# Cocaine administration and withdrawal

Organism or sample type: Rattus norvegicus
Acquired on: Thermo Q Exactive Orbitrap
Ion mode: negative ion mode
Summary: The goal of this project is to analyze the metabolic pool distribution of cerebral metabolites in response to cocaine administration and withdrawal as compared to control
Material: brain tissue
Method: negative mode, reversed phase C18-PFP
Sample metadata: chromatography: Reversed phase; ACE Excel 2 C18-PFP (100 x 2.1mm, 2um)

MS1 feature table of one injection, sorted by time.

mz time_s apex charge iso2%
195.1 294 1.1e4 - -
894.2 294 9.8e3 - -
520.5 294 7.5e3 - -
373.0 294 7.2e3 - -
257.1 294 7.1e3 - -
436.3 294 6.9e3 - -
351.2 294 6.7e3 - -
307.3 294 6.6e3 - -
235.2 294 6.2e3 - -
187.3 295 1.9e4 - -
335.3 295 1.7e4 - -
850.5 295 1.1e4 - -
272.8 295 1.1e4 - -
737.1 295 6.4e3 - -
260.1 295 1.7e4 1 -
183.1 295 1.4e4 - -
433.2 295 9.1e3 1 -
483.3 295 8.7e3 - -
507.3 295 6.1e3 - -
390.1 295 6.1e3 - -
311.3 296 2.6e4 1 -
535.5 296 1.6e4 - -
975.3 296 9.5e3 - -
565.4 296 5.5e3 - -
263.1 296 5.5e3 - -
376.3 296 3.6e4 1 -
390.9 296 8.8e3 - -
297.2 296 8.6e3 - -
315.3 297 1.3e4 - -
342.2 297 8.5e3 - -
487.9 297 7.3e3 - -
250.2 297 1.8e4 - -
253.2 297 1.6e4 1 -
309.2 297 1.1e4 - -
357.1 297 8.9e3 - -
341.3 297 8.9e3 - -
264.4 297 6.2e3 - -
491.1 298 1.2e4 1 -
421.2 298 5.6e3 - -
319.2 298 2.2e4 - -
339.4 298 1.5e4 - -
407.2 298 1.3e4 - -
301.1 298 1.1e4 - -
490.6 298 8.9e3 - -
449.2 298 3.1e4 1 -
399.2 298 1.5e4 - -
356.4 298 8.9e3 - -
207.1 298 8.5e3 - -
389.3 298 7.7e3 - -
765.6 298 6.9e3 - -
358.2 298 6.3e3 - -
474.8 299 4.0e4 - -
369.2 299 1.3e4 - -
344.3 299 7.9e3 - -
497.2 299 3.8e4 1 26
536.4 299 2.5e4 1 14
248.3 299 2.3e4 - -
519.3 299 2.0e4 1 24
325.3 299 1.5e4 - -
602.2 299 1.3e4 1 -
277.2 299 1.3e4 - -
250.9 299 1.0e4 - -
517.3 299 8.4e3 - -
620.2 299 7.0e3 - -
663.8 299 6.6e3 - -
266.3 299 5.7e3 - -
195.1 300 2.8e4 - -
510.8 300 2.3e4 - -
422.3 300 2.3e4 - -
476.5 300 9.7e3 - -
268.2 300 8.6e3 - -
486.5 300 8.6e3 - -
487.5 300 8.0e3 - -
602.0 300 7.9e3 - -
594.3 300 7.6e3 1 -
326.3 300 6.3e3 - -
846.4 300 5.8e3 - -
401.3 300 3.6e4 1 -
781.3 300 3.2e4 1 -
464.3 300 2.9e4 1 -
343.4 300 1.7e4 - -
511.1 300 1.6e4 - -
783.4 300 1.5e4 - -
759.1 300 1.4e4 - -
550.5 300 1.1e4 - -
803.5 300 7.5e3 1 -
486.3 300 6.9e3 - -
593.6 300 6.0e3 - -
918.5 300 5.5e3 - -
809.5 301 4.3e4 1 15
539.1 301 2.2e4 - -
355.2 301 1.3e4 - -
915.3 301 1.3e4 1 -
898.0 301 1.1e4 1 -
467.3 301 1.1e4 - -
473.2 301 9.8e3 - -
928.3 301 7.8e3 - -
895.2 301 6.7e3 - -
816.4 301 4.2e4 - -
943.3 301 3.1e4 1 -
